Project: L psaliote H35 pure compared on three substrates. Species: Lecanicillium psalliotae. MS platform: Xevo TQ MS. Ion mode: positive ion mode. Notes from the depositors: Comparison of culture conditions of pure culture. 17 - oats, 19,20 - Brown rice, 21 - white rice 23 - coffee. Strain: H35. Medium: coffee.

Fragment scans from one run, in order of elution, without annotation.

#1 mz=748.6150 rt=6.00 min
strong (>30%): 57.0720 89.0608 160.0787 203.0904 204.0754 228.1069 305.1549 353.2030 390.0963 396.2061 407.2495 498.3792 613.2737 623.5128 624.4849 633.3032 703.2681 706.2365 720.4076 746.4888 748.6086

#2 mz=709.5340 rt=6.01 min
strong (>30%): 709.4720
weak (<5%): 708.3133 708.4506 708.4825 708.5186 708.5624 709.2661 709.3032 709.3679 709.5576 709.7023

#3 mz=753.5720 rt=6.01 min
strong (>30%): 184.0737
medium (5-30%): 86.0970 124.9981
weak (<5%): 720.4194 721.4255

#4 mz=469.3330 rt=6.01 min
strong (>30%): 160.0747 311.2925 368.3486 369.3556 422.2664 430.3669
medium (5-30%): 184.1534 208.1173 312.2968 412.3185 451.3352

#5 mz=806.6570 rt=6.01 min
strong (>30%): 622.4896 623.5001 624.5034 747.4935
medium (5-30%): 146.9800 466.2446 601.5153 602.5209 621.4868 625.5167 746.4816 748.4944 749.5021
weak (<5%): 160.0779 599.4958 600.5023 654.3881 745.4901 750.4911

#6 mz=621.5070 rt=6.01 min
strong (>30%): 195.0556 213.0640
medium (5-30%): 167.0596 184.0704 264.2766 267.2028 300.1030 304.1681 376.1667 440.2324 485.3162 533.0972 596.3665 603.3524 603.4133 604.4219

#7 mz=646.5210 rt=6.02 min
strong (>30%): 251.1020 252.1101 279.0990 381.1372 478.2101 490.3715 610.4525 628.4714 629.4565 630.4577 631.4609
medium (5-30%): 320.1025 553.4182 628.4398

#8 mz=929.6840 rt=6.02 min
strong (>30%): 900.5190
medium (5-30%): 273.1617 681.3900 684.2891 750.5095 751.5151 782.4726 927.7427
weak (<5%): 239.1791 754.3389 769.4818 900.8131 901.4768 927.6243

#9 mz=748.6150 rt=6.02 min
strong (>30%): 170.0510 209.1676 410.2333 430.1444 624.5078 656.4340 718.5078 732.4814 748.6111
medium (5-30%): 162.0875 270.0739 270.0846 368.3490 461.2726 584.3951 716.3593 716.4876 729.5449 732.3151 732.5286

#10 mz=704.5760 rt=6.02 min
strong (>30%): 89.0570 119.0856 184.0708 376.1304 548.1732 609.4727 662.2676 704.5768
medium (5-30%): 87.0447 95.0789 374.1465 407.2120 435.3405 504.2672 510.4149 591.2899 594.3194 643.4480 662.2128 673.4130 686.2947

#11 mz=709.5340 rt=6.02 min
strong (>30%): 182.0579 262.1226 263.1877 276.2632 354.2923 378.3218 447.1318 530.4909 582.3627 650.5066 691.3243 694.4437 707.5429

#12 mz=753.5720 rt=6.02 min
strong (>30%): 184.0728
medium (5-30%): 86.0964
weak (<5%): 124.9968 720.4265

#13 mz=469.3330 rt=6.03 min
strong (>30%): 160.0769 368.3520 452.3325 454.3380 469.3337
medium (5-30%): 311.2955 360.1914 430.3725 455.1617

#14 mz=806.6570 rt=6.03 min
strong (>30%): 622.4896 623.5013 624.5032 747.4912
medium (5-30%): 146.9806 601.5062 601.5282 621.4891 625.5140 746.4838 748.4943 749.5056
weak (<5%): 600.5062 602.5228 630.6405

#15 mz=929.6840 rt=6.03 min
strong (>30%): 900.5165 900.5616
medium (5-30%): 158.0511 184.0711 217.1356 252.0002 273.1512 289.1561 295.1397 377.3181 403.2924 459.1385 485.2101 510.0659 532.2405 554.0966 554.1248 589.3466 612.6188 621.4249 636.4629 671.4898 672.4840 716.0662 750.5071 758.3884 767.2565 768.3180 782.4801 783.4650 783.4893 825.5833 901.5291 912.6212 927.7139 929.6917

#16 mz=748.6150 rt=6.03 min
strong (>30%): 236.1364 261.1273 406.2419 456.3569 498.3823 601.5057 623.4998 707.3700 711.4112 713.4096 719.4080 732.5424 748.6067
medium (5-30%): 131.0858 295.0982 305.1385 405.2075 538.4101 602.5165 620.4902 624.5007 638.6612 662.4879 685.3849 687.5176 746.5301

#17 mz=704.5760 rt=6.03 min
strong (>30%): 86.0968 184.0733 493.2902 497.0570 546.3829 686.4890 689.2718
medium (5-30%): 161.1373 270.0721 377.3169 502.3290 504.3487 574.3763 608.4714 685.4406 688.4574

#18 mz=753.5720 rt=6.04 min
strong (>30%): 184.0734
medium (5-30%): 86.0978 125.0003
weak (<5%): 720.4166 721.4384

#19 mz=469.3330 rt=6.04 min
strong (>30%): 160.0744 192.0636 311.2942 368.3356 368.3557 369.3580 422.2746 423.2727 452.4738
medium (5-30%): 406.1531 452.1882

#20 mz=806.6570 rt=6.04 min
strong (>30%): 622.4890 623.4991 624.5021 747.4924
medium (5-30%): 146.9821 601.5146 602.5200 621.4882 625.5101 746.4787 748.4907 749.5043
weak (<5%): 600.5005

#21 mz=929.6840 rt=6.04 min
strong (>30%): 237.1434 273.1594 486.1039 492.1833 555.1172 714.8792 896.5320 900.5234 929.6853
medium (5-30%): 124.0818 226.1684 251.1732 288.1570 302.1076 304.0669 367.2238 471.0797 554.1212 560.2041 618.1920 672.4885 688.3671 715.3312 736.3355 850.5310 897.4431 899.4278 899.4853 900.6263

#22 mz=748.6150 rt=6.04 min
strong (>30%): 311.1035 624.5096 687.2944 716.4401 732.5790 748.6151
medium (5-30%): 251.1798 319.2123 336.1637 389.2169 441.3344 561.4271 562.2211 601.5237 608.4382 623.5048 624.4788 687.3588 690.4019 713.4882 716.5161 717.4866 720.4324

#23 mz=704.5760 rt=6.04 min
strong (>30%): 184.0755 270.0743 297.0763 307.1992 448.2750 449.2305 590.3921 674.3715 687.4852 688.3521
medium (5-30%): 258.0938 330.1332 597.3989 689.4565

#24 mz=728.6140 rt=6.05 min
strong (>30%): 184.0735 392.2799
medium (5-30%): 86.0973 96.0471 124.9986 337.2730 710.5378 711.5405

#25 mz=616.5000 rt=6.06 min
strong (>30%): 89.0594 222.0693 279.2306 335.2174 424.2775 480.1340 597.4916 598.3846 598.4705
medium (5-30%): 147.1196 177.1030 599.4927

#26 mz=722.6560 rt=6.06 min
strong (>30%): 442.3532 460.3640 498.3808
medium (5-30%): 236.1507 262.2551 331.1683 336.1280 340.3236 443.3592 461.3650 462.3654 480.3656 481.3696 499.3797 544.5040 563.3745 597.4816 598.4908 650.3126 661.3267 685.4425 692.3574 694.3848 705.3789

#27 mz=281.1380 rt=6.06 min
strong (>30%): 91.0539 105.0706 147.1177 155.0885 167.0858 171.0826 171.1151 173.0963 181.1034 185.0937 197.1311 199.1493 200.1083 202.0490 204.1031 221.1324 225.1261 235.1461 240.0931 249.1646 253.1971 263.1762 264.1799
medium (5-30%): 225.1661 239.0958 253.1619

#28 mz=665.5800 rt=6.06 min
strong (>30%): 353.2662 409.2938
medium (5-30%): 164.1129 187.1441 290.1731 337.2718 339.2162 377.3347 414.1219 478.3176 498.2665 550.3392 608.4135 623.3744 624.2761 634.4392 650.3046

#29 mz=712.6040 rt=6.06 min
strong (>30%): 600.3373 682.4343 684.4548
medium (5-30%): 183.1122 251.1439 337.2952 350.2994 375.2969 531.1598 532.4852 554.3232 557.1724 575.4878 582.3518 601.3349 613.3802 653.3032 683.4612 696.4102

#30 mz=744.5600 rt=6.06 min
strong (>30%): 602.5198 603.5322 621.4824 744.5667
medium (5-30%): 601.5063 601.5237 622.4957 623.4968 653.3154
